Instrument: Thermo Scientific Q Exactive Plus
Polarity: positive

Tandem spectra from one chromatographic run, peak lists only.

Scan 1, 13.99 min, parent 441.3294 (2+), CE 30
mass: [71.0861,73.0290,80.0548,85.1014,87.0442,89.0599,102.0676,124.0808,133.0860,177.1123,228.1467,325.2046,354.2252,666.4275]
rel_int: [6787,1919,1539,7104,2155,10000,1633,1199,6123,2507,1782,1743,2489,2366]

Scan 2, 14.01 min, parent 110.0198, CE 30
mass: [59.6514,66.8586,82.6876,83.2022,85.5489]
rel_int: [8394,10000,9233,8516,9224]

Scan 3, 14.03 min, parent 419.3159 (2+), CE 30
mass: [59.0498,71.0860,73.0289,80.0547,85.1014,87.0441,89.0598,102.0677,133.0859,177.1120,250.1600,303.1912,332.2122,622.4016]
rel_int: [2042,7085,1863,1365,6758,2072,10000,1421,5864,2153,1251,1509,2808,1711]

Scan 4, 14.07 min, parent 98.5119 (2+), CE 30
mass: [55.9351,56.9428,57.9355,68.1236,72.9376,81.0703,87.0045,87.4822,88.0046,90.9478,113.9638,116.9717,120.1804,186.3240]
rel_int: [1721,4214,10000,5986,8374,4692,2102,1121,1108,3503,2898,2115,1096,1237]

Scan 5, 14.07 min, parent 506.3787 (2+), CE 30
mass: [85.1014,86.0965,87.0441,89.0599,99.0804,101.0595,115.0753,117.0910,133.0860,175.1330,233.1750,291.2168,704.5162,762.5580]
rel_int: [1064,905,1803,2683,875,898,1656,10000,832,4636,2627,1045,859,1192]

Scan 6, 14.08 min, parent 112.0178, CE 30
mass: [51.9991,56.0175,86.7105,97.9059,109.3292]
rel_int: [9131,9375,10000,9302,9990]

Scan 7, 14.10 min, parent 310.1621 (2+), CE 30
mass: [57.0705,71.0860,81.0702,85.1014,95.0855,104.1069,109.1012,165.5236,240.0998,256.0031,289.6487,310.1626,312.0294,330.0403]
rel_int: [5273,5449,2347,2615,3347,2688,2345,2257,4258,10000,4050,3604,4082,5596]

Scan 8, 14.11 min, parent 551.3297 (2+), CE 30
mass: [86.0967,89.0599,104.1071,124.9999,133.0860,184.0736,214.9406,506.3607,507.3633,522.2646,524.3702,542.3280,551.3291,578.2913]
rel_int: [3047,938,10000,590,523,3237,638,3308,641,1211,623,503,3748,1371]

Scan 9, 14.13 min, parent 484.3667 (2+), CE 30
mass: [71.0861,85.1015,87.0442,89.0599,99.0807,101.0599,115.0757,117.0911,133.0860,175.1330,233.1751,343.3124,467.3544,696.4411]
rel_int: [2324,2666,2185,4897,814,973,1231,10000,3235,4087,2629,784,935,1237]

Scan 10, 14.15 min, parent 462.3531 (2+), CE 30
mass: [67.8039,71.0861,85.1014,87.0442,89.0599,99.0805,115.0756,117.0911,133.0859,175.1330,204.1545,233.1750,291.2163,445.3281]
rel_int: [1058,2019,2087,2126,3181,1149,1409,10000,1621,5688,1249,3545,1182,1142]

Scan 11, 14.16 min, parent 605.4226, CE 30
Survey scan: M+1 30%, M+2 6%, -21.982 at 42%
mass: [59.0498,605.4232]
rel_int: [141,10000]

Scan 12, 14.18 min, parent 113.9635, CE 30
mass: [52.3795,55.1258,65.6305,67.1942,67.8188,77.8450,97.4252,97.4525,98.8730,110.2059,111.7140]
rel_int: [1173,1255,1285,1213,10000,1272,6040,1312,1377,1206,1208]

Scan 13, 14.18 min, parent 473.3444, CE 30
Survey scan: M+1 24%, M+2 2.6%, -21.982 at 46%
mass: [473.2045,473.3451,473.4573,473.4858]
rel_int: [64,10000,55,66]

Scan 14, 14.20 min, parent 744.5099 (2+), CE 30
mass: [110.0364,115.0753,117.0911,133.0860,149.0235,159.1020,175.1333,177.1124,193.0498,206.0577,217.1438,233.1756,237.0770,744.5108]
rel_int: [1214,941,1844,1631,681,669,983,1001,970,729,772,409,415,10000]

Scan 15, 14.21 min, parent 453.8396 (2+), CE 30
mass: [71.0861,85.1014,87.0442,89.0598,99.0803,108.0857,115.0754,117.0910,133.0859,175.1329,233.1750,239.1490,297.1908,437.3477]
rel_int: [4136,4617,5610,7075,1666,2642,1987,10000,4187,6274,3196,1965,1846,4189]

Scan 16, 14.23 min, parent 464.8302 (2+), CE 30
mass: [81.0314,117.0910,157.1028,175.1327,186.1239,215.1445,233.1750,389.2510,447.2921,563.3765,621.4182,679.4603,680.4674,737.5029]
rel_int: [6113,10000,2473,4370,7241,2986,2285,2246,2856,2517,4919,6475,2722,4404]

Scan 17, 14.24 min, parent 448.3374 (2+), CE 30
mass: [71.0861,73.0290,80.0549,85.1014,87.0443,89.0599,102.0677,133.0860,141.1635,177.1121,206.1337,250.1597,361.2340,680.4431]
rel_int: [6172,1790,1028,6982,1985,10000,1218,6382,1342,2737,1156,1131,1823,1747]

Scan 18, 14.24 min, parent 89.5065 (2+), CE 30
mass: [55.9351,72.9377,75.4966,77.9992,87.0042,88.0043,96.0094,97.0097,98.5121,108.9584,113.9638,115.9642,131.9743,154.9904]
rel_int: [542,2764,486,643,8188,709,1383,603,1937,1196,10000,1022,6001,1589]

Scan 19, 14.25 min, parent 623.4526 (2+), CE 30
mass: [87.0442,89.0598,99.0804,101.0597,104.1071,115.0753,117.0910,133.0858,175.1330,233.1752,291.2169,880.6241,938.6667,996.7056]
rel_int: [2177,3162,989,2334,839,2578,10000,2175,4250,2433,808,1085,1317,1041]

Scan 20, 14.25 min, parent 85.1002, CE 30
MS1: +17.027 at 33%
mass: [50.6831,58.3015,68.2935,68.2974]
rel_int: [2903,2878,10000,6719]

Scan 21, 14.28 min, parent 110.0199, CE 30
mass: [52.8685,54.6023,56.8621,62.8501,68.1105,72.7605,94.5443,101.3726]
rel_int: [10000,8628,7930,9614,7876,9971,8584,8228]

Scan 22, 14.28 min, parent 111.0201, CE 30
mass: [53.8029,55.6321,57.0898,60.4504,69.6483,97.4265]
rel_int: [4917,4229,4128,4116,10000,5000]

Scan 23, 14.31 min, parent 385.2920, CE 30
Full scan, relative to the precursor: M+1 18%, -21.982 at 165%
mass: [385.1880,385.2926,385.3973]
rel_int: [64,10000,63]

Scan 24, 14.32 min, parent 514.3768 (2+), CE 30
mass: [85.1014,87.0442,89.0599,99.1169,117.0910,133.0859,141.1639,149.0235,177.1121,193.0497,357.1546,497.3958,754.4819,812.5210]
rel_int: [6250,1163,4420,938,782,2905,1660,825,805,10000,1220,1330,1234,891]

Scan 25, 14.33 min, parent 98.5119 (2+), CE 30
mass: [56.9427,57.9354,63.1397,68.0131,72.8112,72.9376,81.0701,85.6992,87.8505,90.9475,91.6382,96.0112,98.5117,137.2776]
rel_int: [3708,6094,1465,10000,1516,5645,2700,1307,1228,1859,1356,1526,1417,1547]

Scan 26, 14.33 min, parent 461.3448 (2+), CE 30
mass: [67.9486,87.0442,97.0648,97.4245,99.0804,101.0961,108.0857,115.0754,117.0911,133.0857,157.1222,175.1330,233.1751,291.2172]
rel_int: [938,2314,1615,634,1228,676,699,10000,3953,656,856,2209,1273,948]

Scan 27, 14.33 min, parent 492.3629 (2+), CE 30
mass: [71.0861,73.0290,85.1014,87.0442,89.0598,99.1168,117.0911,133.0860,141.1638,177.1123,693.4284,710.4542,711.4590,768.4964]
rel_int: [7363,1096,9341,3010,10000,1006,1959,6113,1765,1925,1296,3845,1494,2109]

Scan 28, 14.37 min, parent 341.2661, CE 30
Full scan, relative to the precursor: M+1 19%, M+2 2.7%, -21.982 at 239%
mass: [341.1803,341.2665,341.3557]
rel_int: [64,10000,135]

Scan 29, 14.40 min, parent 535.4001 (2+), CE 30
mass: [87.0441,89.0599,99.0805,101.0598,101.0963,115.0755,117.0911,175.1330,233.1750,291.2180,349.2588,704.5131,762.5530,820.5931]
rel_int: [1609,1862,1526,2391,863,3010,10000,5210,3562,1057,827,920,1147,1143]

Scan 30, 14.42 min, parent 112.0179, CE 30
mass: [64.8982,67.9680,83.7367,97.4268,100.1532,107.0319]
rel_int: [1298,10000,1543,4478,1259,1479]
